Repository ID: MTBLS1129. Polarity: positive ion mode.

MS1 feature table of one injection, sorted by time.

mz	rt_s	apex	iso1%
696.348	146	7.6e3	61
442.563	146	4.8e3	74
423.747	146	4.1e3	54
585.237	146	4.1e3	-
547.623	146	3.1e3	82
511.255	146	6.0e3	79
488.566	146	5.7e3	75
477.214	146	4.0e3	84
366.676	146	3.4e3	40
519.248	146	3.0e3	59
732.341	146	2.7e3	56
388.161	146	2.5e3	-
257.975	147	9.9e3	-
713.370	147	6.2e3	80
562.760	147	6.0e3	63
339.201	147	5.8e3	52
529.787	147	3.7e3	70
508.300	147	3.5e3	53
455.216	147	3.3e3	-
657.261	147	2.8e3	-
272.933	147	8.9e3	-
325.849	147	4.2e3	-
263.928	147	2.5e3	-
155.153	147	7.6e3	-
586.292	147	7.4e3	54
391.196	147	4.5e3	51
504.936	147	3.8e3	77
646.351	147	3.7e3	37
316.210	147	3.6e3	-
271.916	147	3.4e3	-
466.272	147	2.9e3	-
403.847	147	2.8e3	-
783.303	147	2.7e3	-
626.791	148	1.2e4	60
480.278	148	9.8e3	90
648.771	148	7.3e3	71
430.845	148	5.2e3	68
637.782	148	5.0e3	60
688.323	148	4.9e3	-
706.295	148	4.1e3	-
452.233	148	3.8e3	-
236.073	148	3.7e3	-
659.760	148	3.7e3	61
402.558	148	3.7e3	63
282.907	148	3.1e3	-
699.245	148	2.5e3	82
471.531	148	6.7e3	58
452.546	148	3.6e3	80
645.765	148	3.5e3	-
480.940	148	3.4e3	52
602.333	148	3.0e3	91
360.458	148	2.9e3	-
480.739	148	2.6e3	-
401.894	148	5.6e3	119
434.876	148	4.9e3	63
536.240	148	3.8e3	-
651.805	148	3.6e3	84
302.189	149	7.6e3	34
474.568	149	4.4e3	49
356.177	149	3.8e3	-
301.119	149	1.3e4	-
471.232	149	1.0e4	-
588.781	149	6.9e3	70
474.237	149	6.6e3	67
353.676	149	5.8e3	46
355.929	149	5.2e3	37
706.345	149	4.8e3	75
637.838	149	4.6e3	60
461.247	149	4.1e3	69
491.756	149	3.4e3	47
491.621	149	2.9e3	-
271.913	149	3.6e3	-
471.902	149	3.3e3	-
130.016	149	2.8e3	-
528.212	149	2.6e3	-
554.809	149	1.2e4	57
197.172	149	1.0e4	-
477.561	149	6.6e3	69
382.857	149	3.5e3	-
573.782	149	3.0e3	71
424.897	149	2.6e3	90
519.187	149	2.6e3	-
533.190	149	2.5e3	64
174.021	150	1.2e4	-
490.780	150	1.1e4	61
279.092	150	7.4e3	-
760.884	150	7.2e3	84
384.771	150	6.1e3	-
779.855	150	3.5e3	84
213.983	150	3.0e3	-
509.752	150	2.5e3	-
520.240	150	7.6e3	79
761.382	150	5.6e3	-
327.522	150	4.7e3	59
448.218	150	3.6e3	-
335.205	150	3.4e3	42
505.263	150	2.7e3	85
499.296	150	2.6e3	-
379.712	150	1.4e4	44
582.824	150	4.2e3	59
398.684	150	4.0e3	-
615.796	150	4.0e3	57
501.772	151	1.3e4	57
586.826	151	1.1e4	67
423.731	151	3.6e3	-
404.201	151	3.5e3	78
423.483	151	3.1e3	54
318.877	151	1.1e4	-
88.022	151	9.5e3	-
280.099	151	8.9e3	-
231.908	151	8.5e3	-
120.080	151	7.4e3	-
605.804	151	5.9e3	-
361.870	151	2.9e3	-
275.983	151	2.6e3	-
343.199	151	2.6e3	-
391.552	151	1.3e4	60
585.374	151	1.2e4	29
667.360	151	6.1e3	76
176.554	151	3.5e3	-
457.889	151	3.1e3	95
373.207	151	2.8e3	-
334.852	151	2.5e3	-
293.190	152	3.3e3	-
392.929	152	1.2e4	-
535.882	152	6.1e3	76
402.163	152	3.6e3	-
426.649	152	3.5e3	-
488.283	152	3.0e3	-
392.676	152	1.5e4	38
361.196	152	1.3e4	37
257.975	152	1.0e4	-
517.909	152	5.8e3	80
776.360	152	3.7e3	47
473.742	152	3.3e3	-
473.491	152	3.3e3	62
490.207	152	3.0e3	66
517.771	152	2.7e3	-
530.888	152	2.6e3	48
803.320	152	2.5e3	84
351.887	152	2.5e3	-
396.871	153	9.6e3	59
504.676	153	5.1e3	45
435.196	153	5.0e3	36
737.842	153	4.5e3	80
471.703	153	3.7e3	50
462.166	153	3.5e3	46
527.328	153	2.8e3	50
236.992	153	2.7e3	-
942.399	153	2.6e3	-
784.357	153	1.1e4	84
490.676	153	6.3e3	57
598.263	153	5.5e3	39
598.013	153	5.0e3	84
689.348	153	3.9e3	-
364.148	153	3.7e3	-
594.802	153	3.0e3	75
797.013	153	2.9e3	96
482.694	153	2.8e3	-
619.343	153	2.8e3	71
415.705	153	2.7e3	-
483.599	153	2.7e3	46
327.454	153	2.5e3	-
344.227	153	1.2e4	15
416.554	153	6.0e3	-
130.158	153	5.7e3	-
365.154	153	3.0e3	-
428.869	153	2.8e3	-
755.558	153	2.7e3	-
413.231	153	2.6e3	82
447.221	154	6.6e3	49
623.823	154	6.0e3	65
315.712	154	3.7e3	-
374.206	154	3.2e3	-
392.182	154	8.1e3	-
147.090	154	4.7e3	-
271.916	154	3.5e3	-
552.266	154	3.0e3	-
256.954	154	2.7e3	-
124.041	154	2.5e3	-
569.331	154	4.3e3	-
347.214	154	4.2e3	58
410.964	154	2.7e3	-
424.907	155	9.3e3	70
118.122	155	6.6e3	-
455.661	155	5.0e3	-
455.462	155	4.3e3	-
569.075	155	3.9e3	71
455.862	155	3.3e3	-
236.073	155	3.3e3	-
547.759	155	2.9e3	61
241.995	155	2.6e3	-
520.317	155	2.6e3	64
417.824	155	5.3e3	-
521.778	155	4.2e3	66
417.624	155	4.1e3	-
546.776	155	3.8e3	-
465.249	155	2.9e3	-
418.024	155	2.8e3	-
522.029	155	5.9e3	-
527.293	155	5.1e3	-
527.042	155	4.8e3	75
636.848	155	4.2e3	56
472.289	155	4.1e3	55
546.525	155	3.2e3	85
526.297	155	3.1e3	-
526.045	155	3.0e3	52
461.270	155	2.9e3	-
470.915	155	2.8e3	76
590.340	156	6.2e3	62
246.167	156	5.7e3	-
583.278	156	4.3e3	61
702.718	156	4.0e3	66
624.832	156	3.3e3	-
625.325	156	3.3e3	-
623.314	156	3.2e3	-
416.889	156	8.2e3	66
623.307	156	3.8e3	-
145.001	156	3.1e3	-
565.099	156	2.6e3	-
394.850	156	1.4e4	57
554.757	156	4.3e3	-
695.365	156	4.1e3	-
660.489	156	3.8e3	-
407.902	156	3.0e3	104
256.951	156	2.7e3	-
554.285	156	2.6e3	-
494.278	156	1.5e4	-
494.028	156	1.4e4	63
660.774	156	1.0e4	-
834.749	156	9.2e3	-
448.589	156	9.1e3	70
770.736	156	8.8e3	72
770.568	156	7.5e3	115
660.635	156	7.5e3	-
661.060	156	7.2e3	-
578.302	156	5.9e3	37
658.364	156	5.1e3	98
715.642	156	5.0e3	-
591.771	156	4.0e3	75
661.204	156	3.8e3	-
672.377	156	3.7e3	-
834.080	156	3.6e3	-
831.750	156	3.5e3	91
924.877	156	3.5e3	-
770.405	156	3.1e3	76
661.353	156	3.1e3	-
258.130	156	3.0e3	-
694.785	156	3.0e3	-
749.393	156	3.0e3	-
453.228	156	2.9e3	79
514.603	156	2.8e3	90
997.906	156	2.8e3	-
924.477	156	2.7e3	-
925.077	156	2.7e3	-
678.925	156	2.7e3	-
695.217	156	2.6e3	-
791.912	156	2.5e3	127
998.297	156	2.5e3	-
834.411	157	1.4e4	-
994.105	157	1.0e4	-
834.244	157	1.0e4	138
660.922	157	9.6e3	-
621.071	157	8.3e3	-
993.103	157	7.4e3	-
621.821	157	6.8e3	-
452.731	157	6.1e3	45
715.357	157	5.9e3	-
715.505	157	5.7e3	-
715.214	157	4.8e3	-
578.430	157	4.5e3	-
695.074	157	4.5e3	-
578.182	157	4.2e3	-
679.069	157	3.9e3	-
835.079	157	3.6e3	-
831.923	157	3.5e3	-
792.081	157	3.4e3	-
619.320	157	3.3e3	-
715.787	157	3.2e3	-
621.948	157	3.1e3	-
578.558	157	3.1e3	-
542.003	157	3.0e3	-
679.214	157	3.0e3	-
840.739	157	3.0e3	81
619.193	157	2.9e3	-
642.481	157	2.9e3	-
998.106	157	2.8e3	-
642.624	157	2.7e3	-
670.924	157	2.7e3	-
671.348	157	2.5e3	-
782.571	157	2.5e3	-
695.637	157	2.5e3	-
448.188	157	7.2e3	-
378.223	157	4.4e3	37
671.778	157	3.6e3	-
679.359	157	3.3e3	-
749.223	157	2.8e3	81
671.062	157	2.5e3	-
314.606	157	9.4e3	32
323.819	157	8.0e3	47
485.225	157	6.0e3	52
656.352	157	5.2e3	90
422.735	157	4.3e3	63
512.901	157	3.6e3	110
394.228	157	2.9e3	-
659.387	157	2.9e3	-
527.767	158	1.4e4	53
538.759	158	1.1e4	54
492.519	158	8.0e3	57
492.769	158	8.0e3	-
618.790	158	5.0e3	-
499.280	158	4.8e3	-
546.740	158	4.0e3	-
677.017	158	3.9e3	153
177.138	158	3.5e3	-
682.379	158	2.9e3	74
338.689	158	2.7e3	-
512.257	158	5.6e3	52
508.267	158	5.4e3	-
574.496	158	5.0e3	-
508.017	158	4.9e3	68
575.340	158	4.4e3	48
404.739	158	4.2e3	-
383.896	158	4.2e3	71
523.076	158	3.6e3	-
450.590	158	3.6e3	77
584.320	158	3.3e3	71
538.978	158	3.3e3	-
477.240	158	3.2e3	59
442.590	158	3.2e3	81
574.293	158	2.9e3	-
234.611	158	2.8e3	-
628.338	158	2.8e3	-
456.647	158	2.6e3	-
470.070	158	1.1e4	-
702.394	158	1.1e4	35
470.470	158	9.9e3	-
588.088	158	6.4e3	-
404.486	158	4.7e3	-
782.773	158	4.2e3	132
470.673	158	4.1e3	-
574.696	158	3.9e3	-
492.287	158	3.7e3	-
597.074	158	3.6e3	-
456.847	158	3.3e3	-
457.048	158	2.6e3	-
587.337	159	1.4e4	102
496.755	159	1.2e4	55
370.673	159	1.1e4	41
518.306	159	8.5e3	-
724.364	159	7.4e3	-
333.700	159	5.2e3	-
666.393	159	4.4e3	36
757.334	159	4.0e3	73
596.820	159	2.9e3	108
523.273	159	2.9e3	-
477.659	159	2.9e3	-
520.320	159	2.7e3	-
677.641	159	2.6e3	-
327.523	159	6.8e3	45
490.781	159	5.2e3	60
419.239	159	5.1e3	-
425.486	159	3.9e3	-
362.688	159	3.6e3	-
425.734	159	3.1e3	-
190.089	159	2.9e3	-
725.385	159	2.8e3	-
495.892	159	2.5e3	88
308.184	159	1.2e4	40
494.775	159	9.9e3	45
414.191	159	5.7e3	56
615.359	159	4.4e3	33
790.420	159	3.6e3	-
483.735	159	2.8e3	-
644.308	159	2.7e3	-
790.248	159	2.7e3	-
483.482	159	2.6e3	-
392.197	160	1.2e4	-
522.259	160	9.7e3	78
371.225	160	7.8e3	19
603.314	160	6.7e3	75
325.207	160	4.6e3	50
458.256	160	4.4e3	59
789.424	160	3.4e3	-
517.475	160	3.4e3	-
452.262	160	3.2e3	79
276.463	160	3.0e3	-
362.243	160	2.9e3	-
241.999	160	2.8e3	-
646.839	160	2.7e3	52
415.729	160	4.6e3	23
426.750	160	4.5e3	63
479.600	160	3.9e3	-
282.907	160	3.8e3	-
487.303	160	2.7e3	64
593.907	160	8.8e3	-
594.108	160	7.9e3	-
603.307	160	6.0e3	82
593.705	160	5.1e3	-
519.763	160	5.1e3	-
